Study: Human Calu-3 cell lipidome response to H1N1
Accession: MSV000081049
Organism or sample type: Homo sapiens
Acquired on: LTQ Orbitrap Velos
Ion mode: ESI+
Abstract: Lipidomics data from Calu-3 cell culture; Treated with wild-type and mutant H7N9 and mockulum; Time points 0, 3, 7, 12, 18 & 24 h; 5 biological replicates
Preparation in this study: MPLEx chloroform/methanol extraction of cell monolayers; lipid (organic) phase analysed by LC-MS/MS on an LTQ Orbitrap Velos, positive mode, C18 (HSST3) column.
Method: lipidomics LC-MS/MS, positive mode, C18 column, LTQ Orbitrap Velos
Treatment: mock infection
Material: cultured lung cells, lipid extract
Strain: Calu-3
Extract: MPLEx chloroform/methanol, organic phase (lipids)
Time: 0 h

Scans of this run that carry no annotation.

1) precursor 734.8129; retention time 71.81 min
	717.6809 : 1000
	184.0988 : 276
	718.7394 : 116
	483.5591 : 111
	699.6284 : 96
	675.5209 : 85
	184.9989 : 70
	511.4011 : 69
	599.6295 : 57
	637.6639 : 56

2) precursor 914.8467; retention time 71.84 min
	896.6017 : 1000
	676.5886 : 621
	897.6227 : 579
	537.7283 : 286
	630.6754 : 182
	854.7308 : 138
	872.0126 : 132
	877.0671 : 127
	877.9696 : 127
	704.6362 : 116

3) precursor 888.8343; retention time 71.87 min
	871.7935 : 1000
	870.5094 : 557
	832.1532 : 552
	853.2120 : 533
	830.7385 : 532
	856.7325 : 511
	700.5686 : 510
	852.0424 : 383
	706.1879 : 366
	845.8413 : 328

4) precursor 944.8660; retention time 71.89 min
	944.8715 : 1000
	645.5992 : 276
	927.9565 : 236
	617.5864 : 157
	631.6309 : 97
	643.6317 : 92
	603.5756 : 84
	659.7590 : 62
	673.7469 : 54
	605.6855 : 46

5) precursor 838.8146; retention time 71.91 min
	565.7675 : 1000
	779.7946 : 764
	830.3276 : 467
	778.5386 : 406
	551.6683 : 384
	726.8130 : 354
	805.0295 : 301
	740.9185 : 293
	645.1486 : 234
	716.7620 : 234

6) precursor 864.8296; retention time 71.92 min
	847.8184 : 1000
	590.6329 : 360
	591.6487 : 291
	564.5960 : 241
	565.5891 : 232
	563.6993 : 138
	579.6714 : 117
	589.6078 : 109
	846.5018 : 99
	848.6313 : 57

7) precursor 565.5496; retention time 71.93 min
	308.2867 : 1000
	309.3554 : 974
	281.2650 : 669
	307.3239 : 600
	282.2102 : 592
	290.3492 : 462
	263.2952 : 395
	323.3750 : 331
	547.0129 : 328
	225.2011 : 324

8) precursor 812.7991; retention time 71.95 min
	794.9070 : 1000
	795.6770 : 625
	753.6479 : 440
	755.6399 : 421
	770.5477 : 414
	791.9747 : 414
	749.5786 : 271
	184.1084 : 232
	387.4429 : 204
	728.9089 : 198

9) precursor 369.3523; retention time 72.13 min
	243.2025 : 1000
	233.1826 : 689
	287.2440 : 632
	259.2128 : 604
	161.1058 : 599
	257.1961 : 522
	203.1146 : 518
	273.2339 : 448
	189.1468 : 436
	135.0768 : 412

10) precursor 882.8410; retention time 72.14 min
	184.0731 : 1000
	581.5415 : 126
	580.5372 : 112
	609.5717 : 82
	608.5685 : 65
	185.0766 : 50
	579.5343 : 32

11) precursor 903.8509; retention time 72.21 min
	903.8635 : 1000
	844.7352 : 514
	604.6572 : 359
	886.9906 : 255
	603.7025 : 218
	886.0823 : 178
	885.2029 : 147
	843.6328 : 141
	623.5461 : 88
	602.6068 : 75

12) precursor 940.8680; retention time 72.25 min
	923.9613 : 1000
	923.0363 : 218
	591.6785 : 172
	922.1357 : 171
	880.9689 : 146
	855.7878 : 108
	656.7047 : 106
	657.7362 : 85
	655.7155 : 80
	641.7275 : 71

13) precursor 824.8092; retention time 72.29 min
	184.0731 : 1000
	146.9816 : 129
	124.9996 : 44

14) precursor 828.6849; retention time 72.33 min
	184.1135 : 1000
	810.8700 : 188
	575.5006 : 172
	811.7383 : 149
	576.5062 : 126
	810.2169 : 123
	801.6919 : 57
	716.6814 : 56
	600.4366 : 54
	768.4684 : 53

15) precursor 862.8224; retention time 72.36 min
	844.9915 : 1000
	563.6774 : 431
	845.9847 : 349
	803.6735 : 331
	802.7889 : 277
	575.5562 : 230
	607.4193 : 208
	549.5300 : 205
	791.5695 : 202
	804.8197 : 164

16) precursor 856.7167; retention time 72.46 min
	184.0117 : 1000
	838.8518 : 76
	837.9336 : 30

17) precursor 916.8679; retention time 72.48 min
	899.9385 : 1000
	898.9053 : 962
	617.7144 : 528
	857.8890 : 418
	898.1953 : 364
	856.7810 : 357
	603.8602 : 277
	733.8439 : 277
	828.7811 : 270
	877.1279 : 199

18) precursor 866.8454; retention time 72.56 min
	848.6818 : 1000
	849.9218 : 989
	593.6037 : 939
	567.7388 : 929
	565.7234 : 758
	579.7034 : 751
	807.6483 : 443
	566.7214 : 422
	809.0829 : 388
	580.7412 : 378

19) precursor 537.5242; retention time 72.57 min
	281.2364 : 1000
	520.1492 : 430
	519.4196 : 225
	225.2282 : 217
	263.2918 : 165
	299.3371 : 164
	297.2858 : 150
	169.0480 : 136
	141.0495 : 136
	155.1338 : 134

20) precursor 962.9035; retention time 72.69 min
	663.6932 : 1000
	662.7137 : 959
	578.5934 : 821
	689.8163 : 758
	579.5897 : 699
	945.9781 : 616
	688.7039 : 611
	661.6886 : 391
	577.6257 : 385
	607.6970 : 241

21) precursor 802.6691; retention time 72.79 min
	184.0972 : 1000
	785.0507 : 67
	784.2681 : 38

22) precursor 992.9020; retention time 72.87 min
	400.9973 : 1000
	399.9962 : 653
	640.9771 : 629
	398.9947 : 573
	641.9775 : 482
	316.9032 : 285
	622.9655 : 256
	623.9640 : 211
	314.9021 : 156
	315.9038 : 154

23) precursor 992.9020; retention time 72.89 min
	647.8000 : 1000
	976.0675 : 839
	975.2042 : 729
	709.6472 : 594
	625.7014 : 578
	710.6433 : 456
	735.8467 : 408
	712.7375 : 371
	623.6377 : 360
	624.5894 : 285

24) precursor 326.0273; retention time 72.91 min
	266.9895 : 1000
	266.0059 : 414
	224.9790 : 319
	223.9783 : 53

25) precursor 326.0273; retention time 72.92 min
	265.9616 : 1000
	267.0443 : 350
	308.1644 : 144
	307.3080 : 86
	265.0466 : 59
	233.1339 : 57
	280.1320 : 42

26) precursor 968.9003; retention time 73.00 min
	951.1033 : 1000
	952.1713 : 924
	950.1613 : 721
	909.0035 : 398
	927.4980 : 299
	924.1334 : 253
	959.0167 : 239
	684.5942 : 217
	909.8101 : 164
	912.2310 : 158

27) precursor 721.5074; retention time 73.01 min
	184.0731 : 1000
	185.0767 : 101

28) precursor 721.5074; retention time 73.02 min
	703.7898 : 1000
	184.0536 : 602
	702.6130 : 365
	561.1519 : 314
	533.5269 : 280
	661.3484 : 271
	694.9055 : 241
	465.3395 : 203
	595.5712 : 189
	594.5883 : 173

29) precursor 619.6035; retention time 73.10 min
	363.3744 : 1000
	391.3702 : 953
	345.4051 : 605
	601.6788 : 405
	602.3264 : 269
	205.1548 : 240
	233.1333 : 224
	219.1256 : 210
	253.2920 : 197
	337.3037 : 156

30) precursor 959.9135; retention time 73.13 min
	941.9174 : 1000
	942.7023 : 305
	899.9307 : 266
	662.9051 : 243
	923.7281 : 239
	847.9502 : 201
	927.7441 : 185
	848.7490 : 160
	492.4356 : 133
	574.6281 : 129
